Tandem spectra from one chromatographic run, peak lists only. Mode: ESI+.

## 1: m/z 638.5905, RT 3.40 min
118.088:255 120.082:260 182.084:157 189.123:164 230.077:170 263.100:279 445.217:215 495.318:182 533.231:188 609.066:162 609.313:239 609.562:214 634.076:230 634.342:240 635.389:999 636.396:519 636.816:168 638.583:184

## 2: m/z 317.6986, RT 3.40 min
84.085:151 103.057:109 120.083:999 121.085:159 129.104:142 141.105:68 155.119:101 159.092:85 166.088:158 170.062:55 183.151:99 185.164:73 188.072:88 200.175:147 210.159:110 213.158:79 257.197:79 271.212:77

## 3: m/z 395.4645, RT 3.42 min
86.101:218 110.075:934 120.084:999 129.102:136 181.110:156 185.126:274 185.163:166 192.079:132 209.100:288 215.137:185 257.140:174 258.099:155 275.121:163 285.131:172 297.155:163 322.189:260 328.149:146 346.162:136

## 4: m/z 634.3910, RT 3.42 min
120.084:100 129.105:275 166.086:183 171.116:124 183.151:146 197.165:161 213.162:88 228.167:95 237.121:138 242.147:273 294.144:84 323.241:89 341.252:156 407.224:153 441.312:149 469.313:178 632.341:102 634.391:999

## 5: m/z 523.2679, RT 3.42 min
110.075:409 120.083:504 129.104:600 136.078:698 159.093:757 170.060:552 186.125:305 209.101:322 215.138:999 229.118:813 245.075:506 260.106:459 266.126:384 312.189:688 391.693:324 435.202:462 514.754:420 523.261:460

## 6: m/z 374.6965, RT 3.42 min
102.060:160 110.074:125 116.074:159 120.083:598 129.104:611 136.079:134 153.067:100 154.051:109 155.081:98 157.137:128 197.128:126 199.070:104 217.082:377 226.151:112 229.153:999 231.111:122 243.141:115 263.134:150

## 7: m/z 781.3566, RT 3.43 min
101.071:89 215.142:106 226.119:91 407.150:118 529.225:94 530.237:111 572.309:90 572.805:92 576.324:289 657.327:95 689.275:102 703.345:94 724.394:120 778.407:160 778.885:172 778.919:154 779.376:205 781.353:999

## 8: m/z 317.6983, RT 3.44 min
84.085:175 86.101:36 103.057:64 120.083:999 121.087:88 129.104:127 141.103:80 149.060:37 155.119:60 166.087:139 171.113:64 183.150:130 185.164:42 200.178:77 210.159:38 257.195:60 270.178:39 271.210:59

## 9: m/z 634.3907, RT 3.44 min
84.085:112 129.104:179 166.087:146 171.114:146 183.151:82 197.166:119 228.170:81 237.122:166 242.148:240 270.183:66 294.144:66 313.258:81 341.253:148 342.257:66 407.227:173 441.315:103 469.314:162 634.391:999

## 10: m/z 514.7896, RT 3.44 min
120.085:131 136.078:176 155.083:123 186.123:302 187.144:374 201.124:214 205.098:165 214.117:193 215.140:999 229.152:182 243.134:698 244.097:142 263.138:141 272.158:132 357.178:225 456.245:189 460.245:214 514.794:168

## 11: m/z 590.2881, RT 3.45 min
136.077:737 165.055:236 182.083:646 193.096:222 215.136:173 229.155:170 239.103:999 240.107:150 263.141:172 293.113:252 322.150:131 340.160:254 350.130:378 368.141:219 406.714:133 421.219:422 439.229:636 440.228:173

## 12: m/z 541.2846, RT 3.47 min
110.073:159 120.081:272 141.105:290 169.099:320 187.108:165 189.121:167 223.152:234 229.157:208 242.148:261 249.123:512 251.149:426 267.131:522 277.119:268 286.176:999 299.170:198 389.695:161 525.234:193 528.254:172

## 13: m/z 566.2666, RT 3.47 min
110.074:618 120.082:999 129.104:743 136.078:595 155.118:322 173.130:277 187.107:746 205.099:305 215.140:441 217.080:263 217.119:256 226.153:345 236.149:253 251.103:272 253.116:300 258.146:315 280.136:488 292.197:349

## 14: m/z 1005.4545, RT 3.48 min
284.124:36 383.192:111 456.210:67 515.254:49 532.242:617 533.242:217 534.242:42 553.252:58 633.282:98 757.332:91 758.350:49 820.379:64 838.389:45 839.395:48 856.404:264 857.412:112 858.405:35 1005.453:999

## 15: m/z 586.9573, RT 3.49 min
102.061:236 129.102:300 132.104:797 136.077:687 159.092:942 182.082:290 187.086:272 201.090:367 201.124:315 203.138:999 217.083:237 229.150:377 231.099:229 265.118:473 275.099:224 357.178:225 568.284:483 585.331:271

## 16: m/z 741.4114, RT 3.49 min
129.103:114 183.152:64 215.136:51 326.177:52 360.195:62 382.240:76 398.164:97 400.214:82 413.228:51 419.169:51 497.237:53 511.250:222 582.326:64 610.318:237 611.316:85 628.330:116 739.503:111 741.410:999

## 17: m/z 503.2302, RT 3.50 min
110.075:222 129.106:274 136.077:223 159.093:244 166.086:376 173.131:227 182.083:277 185.166:318 201.125:166 213.160:302 215.136:423 229.157:166 237.126:158 242.148:182 263.138:999 270.179:544 407.226:164 486.255:157

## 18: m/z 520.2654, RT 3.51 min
120.085:698 129.104:589 136.076:400 143.119:394 157.061:999 175.072:636 199.180:446 201.121:358 203.073:325 215.140:262 243.130:293 244.093:408 260.106:704 263.143:248 267.119:308 279.167:278 345.192:801 373.183:402

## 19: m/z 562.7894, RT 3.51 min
86.102:207 120.083:220 159.089:163 187.108:999 188.109:131 201.125:170 215.138:159 217.083:156 217.118:582 229.152:161 263.138:134 280.139:293 299.169:173 302.153:270 364.181:255 393.223:216 394.229:131 520.275:199

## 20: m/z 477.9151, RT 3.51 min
86.101:268 104.054:178 110.074:694 120.084:999 136.078:281 166.089:206 169.097:203 186.088:299 187.143:328 200.137:313 215.140:181 227.113:795 237.134:195 263.099:182 263.139:238 265.155:185 280.142:774 393.225:311

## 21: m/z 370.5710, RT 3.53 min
86.100:288 110.075:228 112.089:190 127.089:141 129.106:258 130.090:143 155.082:474 157.109:253 183.149:161 187.072:203 218.149:233 225.171:465 242.197:443 269.207:187 270.191:680 284.124:453 355.282:999 356.283:259

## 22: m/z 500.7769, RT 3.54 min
129.104:311 131.083:148 132.105:182 136.076:147 159.091:507 173.130:999 185.091:133 197.128:143 201.125:215 215.140:939 229.156:394 243.132:208 272.123:154 315.179:189 400.217:133 400.719:140 428.217:140 486.253:471

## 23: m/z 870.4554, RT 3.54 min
283.139:117 330.128:93 397.204:83 398.168:351 414.233:555 469.241:82 497.233:247 511.258:121 622.284:120 628.328:999 629.329:345 640.288:279 721.357:164 739.357:340 740.367:84 743.297:93 852.441:101 870.458:756

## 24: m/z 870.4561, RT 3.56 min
213.087:77 270.107:63 287.132:101 359.227:73 398.164:430 399.164:65 414.230:67 497.235:216 498.237:61 610.318:73 622.279:153 628.326:999 629.329:296 640.290:218 721.347:117 739.360:314 740.355:112 870.456:730

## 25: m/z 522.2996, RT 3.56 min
120.084:948 129.104:557 132.104:427 136.078:447 157.062:869 166.086:419 175.071:406 199.181:783 201.124:357 203.066:385 215.136:387 221.127:297 237.124:385 244.092:505 245.082:415 260.085:332 279.167:999 391.158:456

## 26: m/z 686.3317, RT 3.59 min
145.067:164 229.155:999 303.125:159 327.127:196 345.136:307 401.196:291 423.218:177 440.210:340 458.225:366 459.224:194 522.290:296 588.296:287 679.853:253 680.324:202 683.360:223 684.330:298 684.363:438 684.430:307

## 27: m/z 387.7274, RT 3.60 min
110.073:148 129.104:729 130.067:244 132.083:147 141.104:239 145.098:999 146.102:136 159.093:565 170.062:225 173.093:297 186.124:637 204.133:190 227.081:137 246.181:196 272.176:215 303.201:717 355.174:210 372.198:124

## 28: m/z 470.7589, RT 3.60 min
86.100:97 110.074:82 120.083:999 121.086:108 129.104:92 207.113:107 215.138:85 233.165:687 234.168:109 237.125:88 243.134:101 248.159:292 261.159:167 282.143:166 349.207:96 428.248:132 446.260:877 447.261:174

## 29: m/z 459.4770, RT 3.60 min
110.074:522 120.083:320 130.088:149 136.077:711 147.114:245 166.061:144 200.139:170 201.124:186 207.125:131 235.119:377 237.123:999 238.127:118 283.141:281 285.133:158 382.182:137 441.199:123 442.890:178 443.221:120

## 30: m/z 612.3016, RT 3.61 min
110.073:131 120.086:146 215.138:134 235.120:179 237.123:999 238.124:109 265.118:727 266.120:237 384.223:118 412.184:129 442.889:115 474.905:168 475.241:151 483.290:117 523.922:197 524.266:205 589.326:120 612.303:722

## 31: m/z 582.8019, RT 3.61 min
129.104:146 136.080:90 201.119:84 229.117:72 229.154:435 230.156:94 237.124:131 238.131:88 263.142:75 279.168:94 284.193:93 286.172:74 454.226:102 526.257:159 561.295:72 568.796:114 574.299:118 582.799:999

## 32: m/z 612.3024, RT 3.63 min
101.076:226 120.083:422 187.113:197 215.140:319 237.123:999 238.127:260 254.060:314 265.118:542 285.153:382 286.174:406 356.229:301 384.224:545 412.185:236 475.234:197 524.601:250 589.333:234 610.307:205 612.298:830

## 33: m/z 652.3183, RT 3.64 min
145.063:552 202.080:318 215.137:380 229.160:388 233.095:312 285.119:319 303.129:352 368.155:309 386.162:316 617.300:478 629.331:824 629.833:835 640.314:349 646.320:455 646.644:446 647.308:307 650.337:313 652.316:999

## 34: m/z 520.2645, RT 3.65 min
84.085:194 86.101:205 110.075:427 115.053:232 120.083:871 129.105:510 131.084:200 157.061:999 175.072:857 203.066:888 209.105:303 230.078:176 237.123:539 260.086:309 343.160:193 351.211:253 379.209:298 494.235:208

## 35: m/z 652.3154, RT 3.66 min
182.078:200 201.122:226 215.138:186 229.157:325 254.058:999 255.059:202 263.138:303 273.134:223 274.130:362 286.173:413 301.120:192 398.159:198 439.234:215 517.720:194 525.730:366 526.227:463 567.297:195 629.336:259

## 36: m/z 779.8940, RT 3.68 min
129.103:9 373.169:7 444.203:7 528.279:15 558.291:11 581.262:7 594.312:7 661.838:16 662.333:9 678.862:16 679.363:10 694.341:7 735.368:10 735.873:14 770.893:12 771.387:12 771.885:7 779.893:999

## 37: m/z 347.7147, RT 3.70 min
86.099:151 110.073:422 120.083:89 132.103:67 138.068:64 157.133:109 178.133:395 206.132:91 223.156:495 224.159:90 242.151:153 250.160:66 251.150:999 252.152:144 268.182:104 302.165:159 316.176:71 344.168:220

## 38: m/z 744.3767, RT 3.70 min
120.084:76 129.102:75 187.109:76 229.154:97 254.057:163 256.057:52 356.224:52 413.242:111 452.248:63 483.209:48 514.255:67 615.307:68 616.297:71 662.336:52 706.383:50 741.388:64 742.402:126 744.380:999

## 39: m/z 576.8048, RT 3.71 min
120.083:215 166.086:281 169.101:198 201.121:147 209.106:166 215.142:138 254.060:160 279.174:128 286.175:999 287.177:149 301.155:138 322.188:242 351.700:160 406.235:144 425.214:157 502.770:504 503.272:389 503.771:131

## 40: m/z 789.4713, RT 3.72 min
254.149:332 270.144:200 272.160:324 353.218:288 371.228:229 419.250:145 424.217:176 456.245:177 523.287:361 527.283:150 541.296:562 559.310:321 622.354:421 640.364:812 641.370:203 658.376:516 659.378:163 789.472:999

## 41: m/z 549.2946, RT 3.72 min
110.075:230 120.083:512 187.145:995 215.141:244 227.115:613 229.160:200 251.150:196 254.061:350 263.140:223 280.138:574 322.187:147 393.226:211 397.220:186 405.226:167 417.716:254 418.218:142 494.271:999 495.273:216

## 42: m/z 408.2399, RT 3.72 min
86.101:345 110.072:312 120.083:611 129.106:440 136.079:348 183.149:506 185.093:456 217.137:316 225.096:334 237.125:543 254.161:791 303.143:308 326.166:784 327.194:323 367.249:491 373.230:614 384.202:537 401.229:999

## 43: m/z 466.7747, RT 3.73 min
120.084:248 129.103:194 136.082:156 169.100:234 183.112:156 201.124:999 202.129:145 205.098:151 229.121:315 235.111:163 237.123:162 249.160:206 265.156:186 282.185:146 302.150:210 332.160:170 428.284:455 429.287:180

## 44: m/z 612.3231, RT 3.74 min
120.083:72 169.099:174 170.106:55 215.143:50 254.060:91 280.139:223 286.175:999 287.180:136 387.223:136 393.224:192 394.227:73 460.733:67 461.230:56 469.742:50 509.263:57 553.784:75 603.817:67 612.319:108

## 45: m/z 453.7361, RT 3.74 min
86.100:215 120.084:363 157.063:197 173.129:876 184.073:453 185.055:363 201.124:371 202.083:692 230.077:999 254.159:256 271.176:255 281.109:360 288.202:317 304.160:215 343.164:289 416.193:209 417.242:780 451.229:593

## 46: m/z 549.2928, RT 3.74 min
110.074:190 120.085:269 187.144:808 188.152:100 215.140:390 227.115:609 235.144:123 263.138:100 280.141:347 281.143:102 326.183:150 393.223:210 397.215:103 405.224:163 417.715:235 418.211:112 494.270:999 495.270:261

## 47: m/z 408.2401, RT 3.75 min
104.057:173 118.089:218 120.084:327 129.103:291 183.151:295 195.112:204 212.140:194 237.132:352 254.162:999 263.137:191 302.170:264 326.169:621 351.701:310 352.197:253 367.245:427 373.230:275 384.206:164 401.230:605

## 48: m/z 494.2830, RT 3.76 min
86.101:144 129.104:281 141.105:167 145.099:999 159.093:315 173.092:857 174.094:98 186.125:300 232.127:104 272.175:180 285.190:156 286.175:187 300.169:150 355.176:137 372.202:233 408.241:158 471.269:354 472.266:138

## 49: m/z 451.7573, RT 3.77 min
120.084:56 128.109:62 173.129:999 174.133:93 184.072:58 201.123:150 212.141:48 229.157:53 230.075:86 237.136:88 254.161:209 293.162:77 302.168:135 351.698:166 352.200:43 384.199:80 401.227:150 449.242:58

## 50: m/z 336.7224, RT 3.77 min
113.073:70 120.085:53 132.103:141 140.086:102 157.107:111 169.111:186 197.104:260 214.129:339 215.135:59 231.157:86 282.192:159 283.196:88 299.218:999 300.220:168 310.191:61 326.229:123 327.213:429 328.212:88

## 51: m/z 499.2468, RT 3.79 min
120.083:359 136.076:871 157.136:233 159.095:349 173.128:213 199.179:201 201.122:200 215.140:213 229.152:508 233.127:330 235.108:197 256.142:596 261.126:196 263.132:225 417.711:999 418.212:633 425.717:188 499.245:747

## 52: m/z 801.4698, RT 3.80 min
188.070:245 240.094:265 252.135:352 265.119:305 369.212:532 456.242:308 482.257:284 500.306:960 501.307:307 553.300:464 554.296:281 571.309:498 587.334:471 588.342:243 670.375:926 671.383:235 798.340:360 801.473:999

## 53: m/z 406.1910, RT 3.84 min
110.074:333 120.083:178 136.077:497 155.082:84 166.064:152 192.102:140 193.101:108 207.124:173 235.119:470 237.123:999 238.126:133 283.140:87 285.135:126 303.143:724 304.147:117 382.186:110 400.194:411 401.199:86

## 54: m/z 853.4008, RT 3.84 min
215.139:41 647.808:55 648.306:45 721.368:35 795.365:36 843.124:69 843.372:111 843.621:90 843.872:129 844.130:90 844.387:54 844.625:34 849.862:52 850.968:35 851.440:47 851.626:33 851.870:78 853.399:999

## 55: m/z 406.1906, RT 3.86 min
110.074:285 120.084:130 136.077:388 155.083:144 166.063:207 174.092:131 192.102:188 193.098:111 207.125:193 235.118:614 237.123:999 238.125:129 285.134:110 303.144:818 304.150:122 382.186:201 400.198:444 401.197:135

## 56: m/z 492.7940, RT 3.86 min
86.100:442 102.058:651 115.053:300 120.084:634 129.103:372 201.123:266 203.138:336 215.139:240 216.097:241 244.095:999 263.139:454 269.124:234 279.172:314 284.123:410 312.156:258 315.131:759 458.306:273 468.363:339

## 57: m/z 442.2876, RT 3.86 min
86.098:80 118.088:168 120.085:205 129.105:87 136.078:72 173.129:56 201.123:124 211.146:60 225.173:81 229.151:73 231.172:172 270.189:57 310.152:57 339.089:60 383.279:58 428.133:999 429.133:66 440.304:91

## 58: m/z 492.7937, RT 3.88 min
86.101:223 102.058:404 115.053:242 187.073:146 201.087:247 203.139:320 216.097:175 231.173:233 244.092:999 245.096:140 284.123:328 310.186:187 315.128:549 400.219:141 420.256:170 428.210:166 468.365:180 486.252:141

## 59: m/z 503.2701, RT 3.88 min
86.101:301 120.086:361 136.080:401 159.090:247 169.100:353 186.126:251 197.129:290 201.123:999 214.120:702 215.122:237 229.152:304 277.116:245 278.155:372 329.146:575 343.164:251 397.206:292 417.244:384 451.225:388

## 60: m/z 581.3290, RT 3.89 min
84.085:77 129.105:119 183.149:80 186.127:137 200.138:73 201.123:97 203.140:90 215.140:102 226.118:167 229.149:107 233.149:112 496.356:100 517.331:117 548.766:72 556.777:105 557.279:85 557.370:104 581.328:999

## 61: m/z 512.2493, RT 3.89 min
101.075:304 102.058:352 104.055:220 129.067:727 155.082:221 166.088:398 173.094:311 197.129:216 201.085:443 215.138:252 258.108:999 268.164:246 297.121:380 301.145:195 329.146:454 436.203:238 448.219:337 453.227:545

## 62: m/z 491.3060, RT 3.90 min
86.100:419 102.058:431 115.052:271 155.082:131 187.070:137 201.087:324 201.121:124 203.139:351 244.092:999 284.125:472 310.188:174 312.157:150 315.128:385 383.192:134 383.276:144 428.213:123 468.365:314 486.253:116

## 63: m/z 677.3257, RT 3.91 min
203.139:497 290.172:520 431.208:255 440.685:326 476.199:999 476.704:731 532.746:447 533.245:335 567.255:702 567.758:349 576.256:600 602.771:603 603.268:280 669.267:496 670.265:325 675.096:245 675.300:290 677.326:591

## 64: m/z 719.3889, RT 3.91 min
141.103:53 169.097:97 215.140:52 263.136:100 286.175:999 287.176:132 343.159:87 387.219:93 428.244:52 456.242:83 567.798:50 576.809:74 577.300:50 607.354:105 661.349:46 710.379:56 711.384:60 719.384:264

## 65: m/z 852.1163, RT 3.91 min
229.159:108 263.139:126 445.212:119 473.231:102 614.234:97 702.883:168 703.885:139 788.433:101 807.985:114 840.730:100 845.634:194 847.436:105 848.412:175 848.906:96 849.461:100 849.907:106 850.410:218 852.112:999

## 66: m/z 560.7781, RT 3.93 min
84.048:176 86.100:180 223.106:671 224.109:185 229.117:172 231.168:305 237.119:194 242.153:239 251.100:679 287.132:279 299.168:573 300.171:190 301.116:170 380.144:999 381.150:223 398.166:903 493.224:233 497.229:260

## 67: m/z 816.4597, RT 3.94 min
120.083:154 159.092:168 201.121:114 215.139:146 263.137:127 272.176:169 302.170:168 368.231:290 402.211:158 428.251:119 449.232:180 498.269:150 515.308:238 516.295:129 614.324:241 703.372:109 799.438:141 816.459:999

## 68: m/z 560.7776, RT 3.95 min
86.100:136 132.106:235 159.092:139 186.087:93 215.138:101 223.107:766 224.113:106 231.170:307 251.102:535 252.106:89 287.134:226 370.169:113 380.144:999 381.146:149 398.165:674 399.165:158 493.230:245 497.234:267

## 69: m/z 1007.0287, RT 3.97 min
296.073:155 323.163:152 366.142:174 551.213:120 576.238:152 596.269:122 677.305:127 710.359:130 711.361:172 712.380:152 715.316:142 717.844:142 961.429:132 1002.569:247 1004.466:200 1004.533:628 1005.516:468 1007.023:999

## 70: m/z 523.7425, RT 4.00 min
86.102:191 120.084:272 131.083:141 132.104:517 159.077:226 203.138:420 212.102:365 213.107:136 215.138:193 229.126:158 229.155:154 231.061:260 272.164:116 279.170:171 283.140:999 290.172:200 396.225:236 483.263:131

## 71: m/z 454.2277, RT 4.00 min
86.101:212 114.057:140 120.085:318 132.104:482 197.132:104 199.180:144 202.083:148 229.153:493 230.077:999 231.079:113 233.170:111 272.161:255 277.120:158 281.114:112 315.164:298 343.159:974 344.162:164 417.172:107

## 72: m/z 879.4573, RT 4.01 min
279.134:233 315.127:77 415.229:75 446.220:168 545.287:88 778.379:116 778.895:102 813.901:107 814.426:85 871.446:64 873.152:73 875.474:86 876.441:112 877.105:73 877.409:88 877.478:110 877.948:112 879.455:999

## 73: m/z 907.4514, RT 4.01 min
230.075:306 272.159:282 277.118:190 315.168:208 343.160:666 344.158:203 418.226:226 490.228:294 565.307:203 566.299:186 619.275:575 620.275:213 759.322:246 776.351:379 777.350:213 864.449:240 890.420:409 907.451:999

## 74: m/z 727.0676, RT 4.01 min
232.132:54 237.134:184 350.217:143 451.263:90 516.314:106 517.313:47 596.323:71 673.359:46 682.357:77 682.856:56 687.705:47 688.036:55 688.374:58 702.391:189 703.392:76 721.060:82 721.396:63 727.066:999

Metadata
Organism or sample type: Homo sapiens
MS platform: maXis
Run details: material: sputum; extract: ethyl acetate and methanol; method: Bruker maXis Impact II, C18 reversed-phase LC-MS/MS; clinical group: cystic fibrosis
Project: Longitudinal CF Sputum Samples
